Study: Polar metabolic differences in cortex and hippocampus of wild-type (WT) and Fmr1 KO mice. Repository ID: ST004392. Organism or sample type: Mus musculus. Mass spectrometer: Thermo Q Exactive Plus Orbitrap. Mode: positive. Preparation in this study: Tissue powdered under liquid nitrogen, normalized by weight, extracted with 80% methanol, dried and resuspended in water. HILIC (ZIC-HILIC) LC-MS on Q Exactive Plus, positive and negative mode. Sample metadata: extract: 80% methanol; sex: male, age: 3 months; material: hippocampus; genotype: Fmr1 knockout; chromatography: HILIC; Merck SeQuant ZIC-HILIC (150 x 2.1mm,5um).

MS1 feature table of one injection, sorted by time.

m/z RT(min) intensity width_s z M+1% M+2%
110.060 3.07 1.9e5 30 - - -
125.071 3.07 1.8e5 12 - - -
89.071 3.07 1.8e5 7 - - -
152.070 3.07 1.7e5 12 - - -
239.148 3.07 1.6e5 25 - - -
312.362 3.07 1.5e5 65 - - -
213.160 3.07 1.5e5 85 - - -
98.072 3.07 1.4e5 12 - - -
232.169 3.07 1.4e5 27 - - -
152.107 3.07 1.2e5 12 - - -
154.050 3.07 1.2e5 26 - - -
217.106 3.07 9.8e4 13 - - -
178.119 3.07 8.5e4 13 - - -
420.331 3.07 7.2e4 13 - - -
202.180 3.10 4.6e5 30 1 20 -
167.093 3.10 1.9e5 22 - - -
110.072 3.10 1.8e5 27 - - -
368.425 3.10 1.2e5 75 - - -
170.092 3.12 4.1e5 23 - - -
130.086 3.12 3.3e5 42 - - -
243.185 3.12 3.2e5 10 - - -
105.954 3.12 2.9e5 6 - - -
284.294 3.12 2.7e5 6 - - -
126.066 3.12 1.4e5 7 - - -
138.055 3.12 1.3e5 36 - - -
262.252 3.12 1.3e5 7 - - -
188.092 3.12 1.1e5 19 - - -
133.101 3.12 1.1e5 29 - - -
160.901 3.12 9.1e4 19 - - -
154.086 3.12 8.4e4 23 - - -
86.006 3.12 7.4e4 30 - - -
234.185 3.12 4.4e4 30 - - -
123.031 3.15 1.6e5 10 - - -
172.097 3.15 1.5e5 69 - - -
170.117 3.15 1.3e5 83 - - -
147.065 3.15 8.0e4 28 - - -
156.077 3.15 8.0e4 36 - - -
836.541 3.15 5.5e4 13 - - -
123.081 3.17 1.4e5 24 - - -
148.097 3.17 1.4e5 40 - - -
290.269 3.17 6.6e4 14 - - -
148.042 3.19 3.8e5 13 - - -
89.079 3.19 1.8e5 209 - - -
258.242 3.19 7.3e4 107 - - -
285.200 3.19 6.0e4 7 - - -
344.181 3.19 5.9e4 14 - - -
222.149 3.19 4.1e4 25 - - -
259.165 3.19 3.9e4 10 - - -
119.086 3.22 4.6e5 14 1 12 -
161.092 3.22 1.9e5 30 - - -
199.108 3.22 8.3e4 20 - - -
941.472 3.22 4.9e4 10 - - -
205.064 3.24 1.9e5 49 - - -
252.109 3.24 9.5e4 29 - - -
734.567 3.24 5.6e4 9 - - -
187.096 3.24 4.3e4 13 - - -
224.914 3.27 1.5e5 13 - - -
382.041 3.27 9.0e4 9 - - -
237.196 3.27 7.5e4 16 - - -
369.151 3.27 6.9e4 30 - - -
122.071 3.27 6.4e4 43 - - -
196.133 3.27 5.5e4 13 - - -
116.062 3.27 5.3e4 41 - - -
198.185 3.27 5.2e4 38 - - -
198.055 3.27 4.7e4 7 - - -
118.082 3.27 4.3e4 13 - - -
103.956 3.29 4.2e5 7 - - -
278.038 3.29 3.0e5 9 - - -
176.037 3.29 2.3e5 38 - - -
411.094 3.29 1.4e5 7 - - -
130.065 3.29 5.4e4 23 - - -
261.121 3.29 4.8e4 20 - - -
314.269 3.29 3.9e4 15 - - -
760.583 3.29 3.3e4 7 - - -
93.041 3.29 3.2e4 13 - - -
186.185 3.29 3.2e4 9 - - -
148.043 3.31 4.0e5 9 - - -
234.133 3.31 1.8e5 55 - - -
192.138 3.31 1.4e5 74 - - -
161.096 3.31 8.8e4 35 - - -
204.123 3.31 8.4e4 33 - - -
244.154 3.31 7.0e4 29 - - -
183.101 3.31 5.2e4 55 - - -
115.050 3.31 4.6e4 20 - - -
274.274 3.31 4.2e4 28 - - -
186.222 3.31 4.1e4 17 - - -
263.106 3.31 3.8e4 22 - - -
174.149 3.31 3.7e4 10 - - -
288.955 3.31 3.0e4 12 - - -
204.087 3.34 6.4e4 42 - - -
199.169 3.34 6.2e4 104 - - -
558.560 3.34 5.7e4 22 - - -
232.040 3.34 5.6e4 12 - - -
138.128 3.34 4.3e4 28 - - -
357.213 3.34 3.9e4 17 - - -
156.050 3.34 3.3e4 12 - - -
176.128 3.36 1.5e5 40 - - -
212.104 3.36 9.0e4 14 - - -
252.048 3.36 8.2e4 28 - - -
286.237 3.36 5.9e4 39 - - -
215.094 3.36 5.3e4 32 - - -
309.094 3.36 4.7e4 9 - - -
485.289 3.36 4.7e4 22 - - -
111.117 3.36 3.9e4 22 - - -
178.131 3.36 3.2e4 12 - - -
210.079 3.39 6.3e4 30 - - -
326.207 3.39 6.1e4 29 - - -
193.095 3.39 4.6e4 19 - - -
226.180 3.41 4.6e4 26 - - -
306.111 3.41 4.4e4 32 - - -
149.096 3.41 4.0e4 17 - - -
167.074 3.41 3.2e4 13 - - -
116.071 3.44 5.3e5 30 1 8 -
106.087 3.44 1.9e5 26 - - -
140.082 3.44 1.1e5 22 - - -
134.118 3.44 4.6e4 12 - - -
166.123 3.44 4.2e4 23 - - -
280.263 3.44 4.2e4 6 - - -
257.149 3.44 3.5e4 22 - - -
435.167 3.46 3.3e5 7 - - -
437.164 3.46 1.6e5 12 - - -
133.076 3.46 1.5e5 9 - - -
154.123 3.46 9.7e4 30 - - -
528.513 3.46 7.6e4 17 - - -
425.128 3.46 6.3e4 12 - - -
449.348 3.46 5.5e4 16 - - -
118.082 3.46 5.2e4 19 - - -
147.092 3.46 5.0e4 12 - - -
225.196 3.46 4.8e4 15 - - -
169.097 3.46 4.4e4 20 - - -
180.067 3.46 4.2e4 9 - - -
209.069 3.46 3.9e4 13 - - -
194.154 3.46 3.7e4 12 - - -
279.231 3.46 3.6e4 22 - - -
182.118 3.46 3.5e4 10 - - -
134.081 3.48 3.1e5 29 - - -
87.056 3.48 6.6e4 28 - - -
120.056 3.48 4.6e4 20 - - -
278.038 3.51 5.0e5 6 - - -
73.077 3.51 4.4e5 6 - - -
183.186 3.51 3.9e5 10 - - -
131.064 3.51 3.1e5 7 - - -
290.074 3.51 2.9e5 7 - - -
85.077 3.51 2.8e5 7 - - -
127.123 3.51 2.7e5 10 - - -
200.143 3.51 2.5e5 9 - - -
99.092 3.51 2.4e5 9 - - -
409.271 3.51 2.3e5 15 - - -
137.107 3.51 1.7e5 13 - - -
191.085 3.51 1.7e5 9 - - -
206.025 3.51 1.6e5 12 - - -
176.020 3.51 1.6e5 9 - - -
154.061 3.51 1.1e5 26 - - -
198.080 3.51 1.0e5 9 - - -
83.086 3.51 1.0e5 32 - - -
186.076 3.51 1.0e5 36 - - -
352.182 3.51 1.0e5 19 - - -
122.060 3.51 9.4e4 10 - - -
202.122 3.51 8.6e4 12 - - -
122.097 3.51 8.6e4 19 - - -
136.112 3.51 8.5e4 28 - - -
127.087 3.51 8.3e4 51 - - -
245.165 3.51 7.9e4 22 - - -
294.145 3.51 7.9e4 48 - - -
204.051 3.51 7.7e4 12 - - -
338.341 3.51 7.6e4 49 - - -
173.074 3.51 7.6e4 12 - - -
137.071 3.51 7.4e4 23 - - -
143.064 3.51 7.4e4 22 - - -
153.102 3.51 6.9e4 13 - - -
129.066 3.51 6.5e4 35 - - -
549.543 3.51 6.3e4 23 - - -
180.138 3.51 5.9e4 28 - - -
201.123 3.51 5.5e4 32 - - -
197.165 3.51 5.5e4 22 - - -
166.097 3.51 5.3e4 41 - - -
167.154 3.51 4.8e4 28 - - -
171.142 3.51 4.8e4 12 - - -
185.092 3.51 4.7e4 22 - - -
532.536 3.51 4.3e4 10 - - -
125.082 3.51 4.3e4 20 - - -
150.091 3.51 4.1e4 28 - - -
298.274 3.51 4.0e4 13 - - -
326.378 3.51 3.9e4 13 - - -
182.009 3.51 3.9e4 17 - - -
128.082 3.51 3.8e4 19 - - -
663.452 3.53 6.1e4 43 - - -
210.112 3.53 5.6e4 23 - - -
286.103 3.53 4.3e4 14 - - -
313.176 3.56 9.6e4 113 - - -
233.150 3.56 7.0e4 28 - - -
223.096 3.56 4.3e4 13 - - -
169.086 3.56 3.5e4 19 - - -
151.061 3.58 1.9e5 19 - - -
256.300 3.58 1.4e5 74 1 21 -
118.091 3.58 5.7e4 16 - - -
160.170 3.58 4.0e4 28 - - -
155.081 3.58 3.9e4 17 - - -
119.086 3.60 4.4e5 16 - - -
142.086 3.60 2.7e5 38 - - -
